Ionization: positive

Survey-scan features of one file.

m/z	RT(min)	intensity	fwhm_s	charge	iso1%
592.562	17.34	1.8e2	98	-	-
636.619	17.34	1.5e2	18	-	-
560.493	17.34	8.9e1	7	-	-
624.618	17.35	1.2e2	21	-	-
550.516	17.37	1.3e2	35	-	-
630.575	17.37	1.1e2	68	-	-
616.559	17.39	1.1e2	30	-	-
621.590	17.39	1.1e2	36	-	-
591.544	17.39	9.1e1	19	-	-
666.660	17.39	8.5e1	5	-	-
574.516	17.39	9.1e1	15	-	-
595.584	17.39	8.9e1	7	-	-
226.946	17.40	2.5e2	43	-	-
652.648	17.40	1.0e2	8	-	-
526.515	17.40	8.3e1	21	-	-
564.531	17.41	1.4e2	74	-	-
574.511	17.41	8.6e1	7	-	-
647.612	17.41	8.2e1	4	-	-
650.635	17.42	1.3e2	31	-	-
607.579	17.43	9.9e1	12	-	-
633.585	17.43	8.8e1	8	-	-
649.616	17.44	9.1e1	14	-	-
633.595	17.44	8.7e1	16	-	-
680.662	17.44	8.5e1	6	1	45
568.561	17.46	1.4e2	16	-	-
664.647	17.46	1.1e2	34	-	-
554.547	17.46	1.1e2	32	-	-
566.875	17.46	8.6e1	20	-	-
628.562	17.46	8.0e1	5	-	-
632.589	17.47	1.4e2	44	-	-
624.613	17.47	1.1e2	3	-	-
676.640	17.47	1.0e2	5	-	-
524.497	17.47	8.9e1	6	-	-
678.668	17.47	8.7e1	11	-	-
614.535	17.47	8.4e1	3	-	-
635.607	17.49	1.1e2	13	-	-
577.534	17.49	8.2e1	9	-	-
553.530	17.49	8.2e1	25	-	-
626.589	17.49	8.0e1	3	-	-
684.606	17.49	7.9e1	4	-	-
560.499	17.49	7.9e1	6	-	-
674.630	17.50	9.4e1	7	-	-
704.676	17.50	7.8e1	25	-	-
622.606	17.50	1.6e2	58	-	-
636.619	17.50	1.4e2	21	-	-
596.587	17.50	1.3e2	24	-	-
552.529	17.50	1.3e2	4	-	-
562.511	17.50	1.1e2	11	-	-
603.539	17.50	8.4e1	11	-	-
592.565	17.51	1.5e2	5	-	-
158.958	17.51	1.4e2	4	-	-
662.634	17.51	1.3e2	37	-	-
607.583	17.51	1.1e2	5	-	-
540.527	17.51	1.1e2	20	-	-
672.621	17.51	8.9e1	13	-	-
565.530	17.51	8.2e1	3	-	-
688.644	17.51	8.2e1	7	-	-
524.502	17.52	9.7e1	32	-	-
654.593	17.52	8.1e1	4	-	-
566.545	17.53	1.6e2	20	-	-
648.619	17.53	1.3e2	14	-	-
536.502	17.53	1.2e2	46	-	-
621.590	17.53	9.1e1	6	-	-
580.563	17.54	1.7e2	83	-	-
510.487	17.54	8.4e1	35	-	-
637.626	17.54	8.0e1	11	-	-
604.559	17.55	1.5e2	27	-	-
552.534	17.55	1.4e2	16	-	-
610.601	17.55	1.3e2	18	-	-
576.538	17.55	1.3e2	3	-	-
638.622	17.55	1.2e2	19	-	-
538.513	17.55	1.2e2	6	1	56
664.648	17.55	1.1e2	8	-	-
624.621	17.55	1.0e2	10	-	-
646.604	17.56	1.3e2	20	-	-
579.545	17.56	1.0e2	18	-	-
265.956	17.56	1.0e2	29	-	-
658.604	17.56	1.0e2	30	-	-
588.535	17.56	9.6e1	3	-	-
581.557	17.56	8.3e1	9	-	-
614.542	17.56	7.8e1	8	-	-
562.519	17.57	1.1e2	4	-	-
602.539	17.57	1.0e2	12	-	-
171.180	17.61	1.0e2	3	-	-
102.125	17.61	8.4e1	4	-	-
1042.778	17.64	8.9e1	5	-	-
566.874	17.66	2.3e2	11	-	-
158.961	17.66	2.1e2	31	-	-
838.814	17.66	1.8e2	10	-	-
498.883	17.66	1.8e2	6	-	-
906.803	17.66	1.5e2	9	-	-
638.632	17.66	8.9e1	7	-	-
226.945	17.67	4.5e2	22	-	-
362.918	17.67	2.1e2	13	-	-
702.847	17.67	2.0e2	10	-	-
770.827	17.67	1.9e2	11	-	-
634.858	17.67	1.9e2	11	-	-
430.902	17.67	3.5e2	13	1	9
974.786	17.67	1.2e2	9	-	-
568.563	17.67	1.0e2	6	-	-
1042.768	17.67	9.7e1	7	-	-
652.648	17.67	8.3e1	4	-	-
1110.760	17.67	8.2e1	8	-	-
628.554	17.67	8.1e1	9	-	-
498.889	17.68	1.8e2	13	-	-
589.524	17.68	8.0e1	12	-	-
595.567	17.69	8.5e1	5	-	-
562.510	17.69	8.2e1	6	-	-
552.527	17.70	1.2e2	4	-	-
633.584	17.70	8.1e1	4	-	-
581.553	17.70	7.8e1	5	-	-
624.615	17.71	1.4e2	9	-	-
690.665	17.71	8.6e1	16	-	-
580.558	17.72	1.5e2	6	-	-
579.537	17.72	9.8e1	11	-	-
582.580	17.73	1.1e2	7	-	-
644.588	17.73	9.1e1	11	-	-
688.653	17.73	7.8e1	4	-	-
635.601	17.74	9.5e1	12	-	-
574.514	17.74	9.1e1	7	-	-
602.542	17.74	9.0e1	7	-	-
593.561	17.74	8.6e1	9	-	-
690.656	17.74	8.3e1	7	-	-
645.587	17.74	7.8e1	18	-	-
590.544	17.75	1.2e2	9	-	-
674.629	17.75	9.2e1	12	-	-
607.575	17.76	1.1e2	3	-	-
564.535	17.76	1.1e2	6	-	-
576.529	17.76	1.1e2	15	-	-
652.639	17.76	1.1e2	6	-	-
672.618	17.76	9.5e1	10	1	68
560.495	17.76	8.8e1	4	-	-
620.589	17.77	1.6e2	18	1	60
554.547	17.77	1.1e2	9	-	-
676.654	17.77	1.0e2	7	-	-
647.600	17.77	9.1e1	20	-	-
591.547	17.77	8.8e1	11	-	-
678.666	17.77	8.5e1	8	-	-
603.545	17.77	8.1e1	9	-	-
648.620	17.78	1.3e2	11	1	66
650.638	17.78	1.1e2	7	-	-
630.576	17.78	1.0e2	4	-	-
562.518	17.78	9.9e1	11	-	-
568.562	17.78	9.7e1	4	-	-
588.529	17.78	9.6e1	8	-	-
581.565	17.78	8.5e1	5	-	-
686.631	17.78	7.8e1	10	-	-
662.635	17.78	1.2e2	12	-	-
617.559	17.78	8.2e1	9	-	-
688.642	17.78	8.0e1	5	-	-
692.681	17.79	8.0e1	6	-	-
146.977	17.80	1.6e2	6	-	-
651.641	17.80	8.2e1	10	-	-
490.803	17.81	4.8e2	2	-	-
453.772	17.81	4.3e2	3	-	-
144.978	17.81	3.4e2	10	-	-
494.797	17.81	2.6e2	2	-	-
451.778	17.81	1.3e2	2	-	-
492.800	17.81	1.3e2	2	-	-
103.955	17.81	1.2e2	7	-	-
151.947	17.82	2.6e2	2	-	-
449.777	17.82	1.7e2	4	-	-
421.787	17.82	1.4e2	3	-	-
115.962	17.82	1.3e2	3	-	-
102.506	17.82	9.7e1	2	-	-
262.859	17.82	8.1e1	4	-	-
223.982	17.83	1.5e2	3	-	-
304.881	17.83	8.1e1	4	-	-
270.879	17.83	1.5e2	4	-	-
142.961	17.83	8.4e1	23	-	-
128.948	17.84	2.5e2	14	-	-
282.905	17.84	9.0e1	6	-	-
241.877	17.88	4.3e2	7	1	22
282.901	17.89	9.7e1	4	-	-
131.929	17.89	1.6e2	4	-	-
133.925	17.89	8.4e1	3	-	-
199.974	17.90	1.6e2	4	-	-
275.881	17.91	1.1e2	3	-	-
158.955	17.92	4.8e2	18	-	-
258.879	17.92	1.7e2	19	-	-
111.977	17.92	1.3e2	12	-	-
159.962	17.92	8.8e1	13	1	18
141.952	17.93	6.7e2	43	-	-
110.014	17.94	2.6e2	16	-	-
147.963	17.94	9.1e1	8	-	-
193.916	17.96	1.6e2	15	-	-
130.963	17.97	2.7e2	20	-	-
234.939	17.97	1.9e2	6	-	-
385.816	17.97	9.6e1	8	-	-
338.833	17.97	7.8e1	8	-	-
234.942	17.98	2.0e2	8	-	-
154.985	17.98	1.9e2	19	-	-
113.957	18.03	6.5e2	28	-	-
334.865	18.03	1.1e2	10	-	-
159.965	18.05	8.0e1	18	-	-
246.859	18.09	1.2e2	11	-	-
139.965	18.09	8.0e1	5	-	-
246.856	18.14	1.0e2	4	-	-
258.882	18.31	8.0e1	6	-	-
113.962	18.91	7.9e1	20	-	-
